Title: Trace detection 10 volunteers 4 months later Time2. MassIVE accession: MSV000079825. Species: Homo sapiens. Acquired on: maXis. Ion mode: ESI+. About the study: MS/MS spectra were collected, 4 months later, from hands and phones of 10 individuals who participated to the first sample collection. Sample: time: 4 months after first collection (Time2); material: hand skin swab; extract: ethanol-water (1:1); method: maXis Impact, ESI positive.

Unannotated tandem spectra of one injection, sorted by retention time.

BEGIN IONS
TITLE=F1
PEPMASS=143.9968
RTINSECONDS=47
84.9600 100
89.0186 21
98.1083 42
99.0826 34
104.0067 63
115.9719 47
121.9628 44
122.0133 36
125.0959 51
125.9825 44
127.0794 67
131.9580 48
142.0240 52
144.0002 64
END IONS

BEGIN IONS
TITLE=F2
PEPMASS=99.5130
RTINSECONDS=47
79.0153 100
88.0262 20
97.0310 53
END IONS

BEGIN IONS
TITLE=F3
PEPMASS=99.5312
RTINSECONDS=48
79.0197 100
79.8879 21
83.9952 87
88.0093 52
88.0243 39
97.0309 32
98.0077 45
END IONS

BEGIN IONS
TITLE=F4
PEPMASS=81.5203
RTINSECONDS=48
79.0201 100
79.3480 24
79.5201 73
END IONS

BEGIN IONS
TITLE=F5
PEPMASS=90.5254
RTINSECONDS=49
79.0189 66
88.0230 100
88.0560 34
88.2952 17
END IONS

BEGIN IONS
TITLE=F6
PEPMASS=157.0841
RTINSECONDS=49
96.0551 7
97.0642 10
97.9923 8
99.0825 12
110.8828 12
112.0975 9
116.0639 12
128.0346 11
133.0139 9
134.0120 10
135.9450 11
137.0227 13
139.0324 4
141.0957 11
147.0460 12
149.9685 9
154.9966 10
157.0836 100
END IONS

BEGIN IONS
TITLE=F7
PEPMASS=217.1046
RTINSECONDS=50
99.9720 15
125.9845 11
130.9652 12
131.0062 11
135.0785 10
156.1111 9
160.0749 8
162.0956 10
166.1983 7
169.9784 9
173.0435 14
175.9961 10
176.8340 11
181.0484 12
183.0974 11
187.9224 9
191.0125 16
194.0196 12
205.0872 14
212.9913 11
213.0436 10
217.1056 100
END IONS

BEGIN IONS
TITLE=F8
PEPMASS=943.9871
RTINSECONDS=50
235.1677 12
261.1399 10
376.4019 12
397.0335 11
443.9897 8
509.7908 15
514.7999 12
554.7744 9
605.7085 12
606.4140 12
612.0682 11
617.7337 9
669.0897 8
677.9736 10
678.9637 11
693.9655 8
755.3544 11
760.7793 10
784.8123 10
829.2988 8
941.5120 10
943.9891 100
END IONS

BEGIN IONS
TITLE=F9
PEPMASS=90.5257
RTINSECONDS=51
79.0194 100
88.0228 86
88.1046 12
END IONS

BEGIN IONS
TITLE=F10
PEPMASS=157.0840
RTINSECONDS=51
112.0922 11
113.0879 5
116.9770 9
117.9585 9
135.0115 15
137.0225 12
139.0736 11
157.0844 100
END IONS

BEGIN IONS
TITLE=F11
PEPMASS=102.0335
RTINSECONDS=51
79.0164 72
79.0504 5
84.9579 14
87.0169 8
88.0232 100
88.1027 7
89.0242 16
91.0258 15
92.0102 9
93.9292 5
97.0286 31
100.0327 27
END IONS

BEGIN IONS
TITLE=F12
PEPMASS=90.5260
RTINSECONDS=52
78.8771 9
78.9567 11
79.0170 62
88.0000 21
88.0210 100
END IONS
